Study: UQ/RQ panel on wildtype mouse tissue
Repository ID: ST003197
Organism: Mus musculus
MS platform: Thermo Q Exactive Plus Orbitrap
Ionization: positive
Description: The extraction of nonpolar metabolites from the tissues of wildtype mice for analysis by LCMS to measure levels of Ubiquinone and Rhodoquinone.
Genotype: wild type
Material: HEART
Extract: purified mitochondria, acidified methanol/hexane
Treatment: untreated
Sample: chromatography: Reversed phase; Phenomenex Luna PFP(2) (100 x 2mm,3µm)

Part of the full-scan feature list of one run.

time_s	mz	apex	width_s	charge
257	879.285	4.6e4	11	-
257	814.632	3.9e4	10	-
257	756.575	3.8e4	4	-
258	690.526	3.4e5	10	1
258	603.966	1.4e5	13	-
258	657.513	5.4e4	9	-
258	728.577	5.0e4	7	-
258	840.671	3.8e4	4	-
258	729.564	3.6e4	7	-
258	792.555	3.6e4	6	-
258	719.548	3.3e5	9	2
258	661.506	3.1e5	11	2
258	632.485	2.4e5	12	1
258	702.539	5.9e4	16	-
258	935.617	4.8e4	6	-
258	896.683	4.5e4	5	-
258	746.554	4.2e4	9	-
258	773.594	3.7e4	15	-
258	624.559	3.6e4	6	1
258	909.683	3.5e4	10	-
258	796.662	3.4e4	4	-
258	633.991	3.4e4	13	-
258	858.660	3.4e4	9	-
259	615.488	3.4e4	11	-
259	750.581	3.4e4	6	-
259	638.571	5.2e4	16	1
260	691.029	2.5e5	10	1
260	694.605	5.1e4	11	1
260	741.563	3.8e4	6	-
260	723.499	3.5e4	7	-
260	755.562	3.4e4	14	-
261	748.567	3.2e5	8	2
261	641.367	2.9e5	59	1
261	685.392	2.5e5	32	1
261	729.418	1.9e5	58	1
261	773.446	1.3e5	26	1
261	761.582	4.3e4	15	-
261	757.591	3.7e4	18	-
261	622.544	3.5e4	13	-
261	777.590	2.6e5	9	2
261	642.212	1.8e5	2	1
261	720.550	1.6e5	10	-
261	696.474	6.0e4	4	-
261	630.621	5.8e4	27	1
261	684.543	5.2e4	10	-
261	742.560	4.8e4	38	-
261	659.515	4.6e4	26	-
261	829.614	4.3e4	11	-
261	771.600	4.3e4	15	-
261	753.503	3.7e4	21	-
262	776.234	1.8e6	2	1
262	806.609	2.1e5	7	2
262	679.451	1.6e5	2	-
262	721.056	6.6e4	9	-
262	808.603	4.8e4	10	-
262	756.590	4.2e4	7	-
262	724.497	4.0e4	7	-
262	689.520	3.8e4	13	-
262	837.130	3.8e4	6	-
262	743.572	3.7e4	7	-
262	675.518	3.6e4	15	-
263	835.632	1.4e5	7	2
263	636.562	3.5e4	10	-
263	685.552	3.5e4	7	-
264	836.628	8.3e4	7	-
264	733.552	3.8e4	16	-
264	864.652	9.4e4	7	2
264	699.553	3.8e4	8	-
264	755.573	3.4e4	4	2
265	893.681	5.8e4	7	2
266	815.616	4.0e4	2	-
266	698.542	4.3e4	12	2
266	676.523	3.6e4	8	2
267	800.618	3.5e4	11	-
270	694.622	4.4e4	6	-
270	864.710	4.3e4	4	-
270	734.561	4.1e4	10	-
270	816.636	4.0e4	10	1
270	685.568	3.5e4	11	-
270	692.620	3.4e4	7	-
270	756.585	3.4e4	8	2
271	850.253	1.2e6	3	1
271	716.230	2.1e5	3	1
271	678.593	4.0e4	15	-
271	888.638	7.2e4	4	1
271	687.562	4.5e4	11	-
271	835.578	4.1e4	6	-
272	609.568	4.3e4	18	-
272	679.475	3.4e4	18	-
272	744.561	7.7e4	4	1
272	608.568	5.9e4	15	-
272	830.638	5.7e4	6	1
272	736.655	4.7e4	10	-
272	712.562	4.2e4	12	-
273	607.389	8.0e4	4	1
273	700.576	6.1e4	8	-
273	691.508	5.7e4	7	-
273	937.814	5.6e4	2	1
273	794.687	5.4e4	12	1
273	808.703	5.2e4	6	-
273	701.577	5.0e4	13	-
273	696.641	3.8e4	7	1
273	852.717	3.6e4	7	-
273	622.576	3.6e4	10	-
274	680.609	6.0e4	13	1
274	750.653	5.9e4	8	1
274	772.596	5.6e4	9	1
274	705.518	4.3e4	9	-
274	866.733	3.9e4	7	1
274	611.617	3.8e4	17	-
274	714.589	3.6e4	2	-
274	708.634	3.6e4	12	1
274	918.738	3.4e4	4	-
274	952.776	3.4e4	6	-
274	648.577	4.0e4	9	-
274	616.564	3.6e4	8	1
275	706.629	6.1e4	9	-
277	939.831	8.7e4	4	1
277	604.538	7.4e4	7	-
277	960.775	6.6e4	5	-
277	647.456	5.8e4	3	-
277	764.673	5.3e4	8	-
277	663.589	4.2e4	4	-
277	648.465	4.1e4	3	-
277	642.511	3.8e4	13	-
277	961.796	8.3e4	4	1
277	662.599	7.8e4	7	-
277	605.551	4.1e4	10	-
279	822.714	5.7e4	10	1
279	688.625	4.5e4	4	1
279	656.544	3.5e4	4	-
279	728.606	4.9e4	12	1
279	714.597	4.7e4	6	-
279	631.547	4.2e4	25	-
279	858.669	3.5e4	30	-
280	916.748	6.8e4	4	1
280	716.542	3.4e4	6	-
280	720.646	7.3e4	7	1
280	611.632	5.9e4	6	-
280	643.369	3.6e4	31	-
280	926.782	3.4e4	7	-
281	924.270	7.8e5	3	1
281	614.623	1.5e5	37	-
281	618.567	1.3e5	7	1
281	613.615	1.2e5	132	-
281	778.684	7.9e4	6	1
281	644.587	7.4e4	5	1
281	930.255	5.7e4	2	-
281	784.581	5.1e4	16	-
281	630.564	5.0e4	5	-
281	625.398	4.6e4	92	1
281	800.636	3.9e4	9	-
282	790.249	1.5e5	2	-
282	629.569	1.2e5	6	-
282	791.249	1.2e5	2	1
282	676.613	8.2e4	7	1
282	872.721	7.4e4	4	-
282	623.385	3.8e4	3	-
282	780.549	3.4e4	8	1
282	810.555	4.8e4	18	-
282	836.724	4.4e4	6	1
283	663.454	2.4e7	4	1
283	680.480	1.1e7	4	1
283	708.511	6.4e6	4	1
283	685.435	1.7e6	4	1
283	750.521	1.3e6	4	1
283	731.491	7.4e5	4	1
283	607.390	6.8e5	4	1
283	762.556	3.3e5	4	1
283	722.512	2.1e5	6	1
283	726.460	1.9e5	6	1
283	836.572	1.8e5	4	1
283	833.592	1.7e5	6	1
283	663.220	1.6e5	4	1
283	721.504	7.6e4	5	-
283	663.153	5.2e4	4	1
283	980.805	5.2e4	4	1
283	702.628	4.9e4	6	-
283	934.732	4.8e4	6	1
283	706.500	4.3e4	4	-
283	808.388	4.0e4	3	-
283	806.404	3.8e4	4	-
283	810.366	3.7e4	2	-
283	811.352	3.6e4	3	-
283	736.542	1.8e6	4	1
283	701.409	4.7e5	4	1
283	792.594	2.2e5	4	1
283	663.688	1.6e5	4	1
283	975.768	1.6e5	4	1
283	906.710	9.8e4	6	1
283	892.689	7.9e4	5	1
283	861.631	7.0e4	6	-
283	766.533	6.5e4	18	1
283	680.725	6.4e4	3	1
283	775.558	6.1e4	6	-
283	760.560	6.0e4	3	-
283	663.755	5.5e4	4	-
283	807.405	5.2e4	4	-
283	797.376	5.1e4	4	1
283	862.612	4.9e4	5	1
